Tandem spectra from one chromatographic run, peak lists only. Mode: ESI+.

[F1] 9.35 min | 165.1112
124.053, int 100
124.089, int 82
135.960, int 30

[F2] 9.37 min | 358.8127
107.967, int 81
149.014, int 49
190.910, int 100
191.895, int 34
229.022, int 25
269.071, int 21
313.209, int 30
323.078, int 32
357.194, int 52
357.227, int 51

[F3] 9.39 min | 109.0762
109.076, int 100

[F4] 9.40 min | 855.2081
99.093, int 19
117.090, int 19
297.087, int 18
298.079, int 21
355.067, int 41
371.091, int 31
429.084, int 20
805.541, int 18
853.595, int 22
855.206, int 100

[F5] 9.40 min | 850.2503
281.043, int 44
285.012, int 41
329.724, int 43
355.065, int 67
358.065, int 42
371.103, int 48
373.096, int 64
430.077, int 43
535.339, int 40
808.004, int 100

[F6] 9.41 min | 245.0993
107.963, int 3
125.090, int 12
245.103, int 100

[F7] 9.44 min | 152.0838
82.949, int 100
123.083, int 80

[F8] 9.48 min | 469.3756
217.072, int 11
217.108, int 12
240.969, int 10
284.817, int 9
287.178, int 22
388.179, int 9
413.322, int 9
426.775, int 9
442.327, int 8
469.380, int 100

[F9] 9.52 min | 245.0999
107.966, int 16
124.084, int 36
158.960, int 36
176.970, int 13
201.105, int 10
203.968, int 17
203.998, int 14
228.887, int 5
245.100, int 100

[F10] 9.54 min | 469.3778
175.137, int 10
184.887, int 24
191.004, int 12
261.134, int 11
280.122, int 11
332.165, int 8
400.828, int 12
418.969, int 8
466.509, int 9
469.378, int 100

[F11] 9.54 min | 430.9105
158.963, int 52
177.037, int 27
189.050, int 20
190.897, int 22
226.949, int 100
327.914, int 27
360.903, int 20
371.164, int 14
429.249, int 33
429.294, int 37

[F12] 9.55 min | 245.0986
113.061, int 59
124.089, int 87
158.967, int 100
163.095, int 67
202.141, int 66
204.100, int 70
228.875, int 43

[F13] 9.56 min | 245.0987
161.967, int 13
162.101, int 26
175.955, int 21
189.070, int 10
228.141, int 6
245.099, int 100

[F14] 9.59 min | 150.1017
136.098, int 13
150.104, int 100

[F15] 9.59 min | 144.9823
103.953, int 5
121.967, int 100
144.981, int 87

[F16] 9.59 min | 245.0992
80.946, int 16
107.965, int 17
151.981, int 10
156.896, int 13
199.965, int 16
245.100, int 100

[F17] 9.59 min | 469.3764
218.933, int 10
245.076, int 20
270.041, int 11
287.172, int 15
301.051, int 12
303.800, int 3
344.809, int 10
467.533, int 8
469.379, int 100

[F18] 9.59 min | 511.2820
142.939, int 100
160.944, int 28
215.136, int 13
218.922, int 15
228.886, int 17
394.945, int 14
396.764, int 17
469.366, int 19
470.382, int 13
509.372, int 14

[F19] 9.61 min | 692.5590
95.085, int 6
107.089, int 5
111.104, int 4
142.947, int 4
149.136, int 4
266.209, int 4
376.291, int 14
377.290, int 12
402.335, int 25
692.561, int 100

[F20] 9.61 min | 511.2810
80.952, int 7
106.962, int 8
142.939, int 100
160.949, int 18
327.197, int 11
336.803, int 10
371.163, int 8
464.797, int 6
508.995, int 7
511.277, int 32

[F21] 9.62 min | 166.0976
122.071, int 44
124.087, int 71
125.084, int 100
149.106, int 39

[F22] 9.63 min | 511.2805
142.937, int 100
157.089, int 12
158.965, int 8
160.947, int 14
175.030, int 9
294.943, int 12
372.203, int 11
463.867, int 13
469.374, int 10
511.286, int 18

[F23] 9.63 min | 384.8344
90.973, int 60
158.967, int 100
198.929, int 76
217.042, int 55
217.077, int 72
287.146, int 53
322.975, int 65
338.835, int 59
367.268, int 80
383.314, int 65

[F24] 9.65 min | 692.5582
116.073, int 4
159.113, int 5
190.897, int 5
196.136, int 4
216.925, int 5
376.285, int 11
402.335, int 10
538.586, int 5
612.420, int 4
692.561, int 100

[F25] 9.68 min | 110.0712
88.504, int 10
99.510, int 5
110.071, int 100

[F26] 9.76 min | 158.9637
90.976, int 100
158.963, int 17

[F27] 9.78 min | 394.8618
90.977, int 99
158.966, int 46
189.097, int 19
218.935, int 21
226.953, int 84
244.989, int 5
259.879, int 22
393.207, int 100

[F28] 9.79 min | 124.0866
107.058, int 1
124.087, int 100

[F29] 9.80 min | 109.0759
109.077, int 100

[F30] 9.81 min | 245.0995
107.968, int 31
108.946, int 16
148.087, int 20
175.964, int 11
197.108, int 2
198.068, int 21
202.117, int 5
245.102, int 100

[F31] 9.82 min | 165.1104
98.099, int 33
107.060, int 34
119.973, int 23
122.064, int 33
124.079, int 24
124.088, int 35
147.089, int 26
165.108, int 100

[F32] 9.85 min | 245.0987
107.964, int 7
107.976, int 14
107.994, int 13
123.091, int 12
124.084, int 17
124.108, int 14
175.951, int 20
185.081, int 11
188.102, int 12
245.100, int 100

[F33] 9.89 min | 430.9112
90.984, int 21
158.961, int 43
226.949, int 100
227.047, int 14
294.934, int 23
311.216, int 10
338.098, int 10
360.989, int 16
405.959, int 10
429.277, int 19

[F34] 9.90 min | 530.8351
90.979, int 25
97.061, int 28
158.967, int 71
226.952, int 100
258.160, int 26
259.119, int 18
282.888, int 30
294.913, int 24
362.921, int 21
392.968, int 22

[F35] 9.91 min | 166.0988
82.943, int 9
96.078, int 11
124.089, int 24
125.085, int 28
148.075, int 7
149.086, int 15
166.102, int 100

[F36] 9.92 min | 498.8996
158.964, int 45
177.019, int 36
226.949, int 100
227.968, int 30
234.892, int 28
294.944, int 34
344.801, int 35
384.997, int 25
385.041, int 30
498.902, int 28

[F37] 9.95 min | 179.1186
96.057, int 93
136.086, int 93
137.082, int 84
138.091, int 100

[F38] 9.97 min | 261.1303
201.116, int 12
214.923, int 9
216.916, int 11
224.937, int 10
225.917, int 11
237.894, int 10
238.915, int 11
246.961, int 9
259.117, int 12
261.131, int 100

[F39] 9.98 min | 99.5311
78.948, int 4
79.018, int 25
87.004, int 7
88.024, int 100
89.001, int 4
90.008, int 6
91.026, int 6
97.013, int 16
97.029, int 76
98.007, int 13

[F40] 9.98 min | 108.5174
87.004, int 100
90.946, int 58
97.028, int 56
98.014, int 58
100.019, int 41
100.138, int 15
104.039, int 44
105.014, int 32
106.014, int 40
106.964, int 21

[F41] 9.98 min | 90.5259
79.018, int 30
87.004, int 6
88.023, int 100
89.020, int 9

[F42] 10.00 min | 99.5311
77.997, int 4
79.018, int 51
81.001, int 3
82.015, int 5
83.937, int 4
87.003, int 23
88.023, int 100
96.006, int 5
97.013, int 4
97.029, int 24

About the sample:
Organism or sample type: Homo sapiens
Instrument: maXis
Study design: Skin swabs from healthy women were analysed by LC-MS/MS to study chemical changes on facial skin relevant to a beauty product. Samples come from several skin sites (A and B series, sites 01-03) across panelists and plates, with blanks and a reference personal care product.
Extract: ethanol-water 1:1
Clinical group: healthy
Material: facial skin swab
Method: C18 reverse phase, ESI positive, maXis
Study: Shiseido skin samples
MassIVE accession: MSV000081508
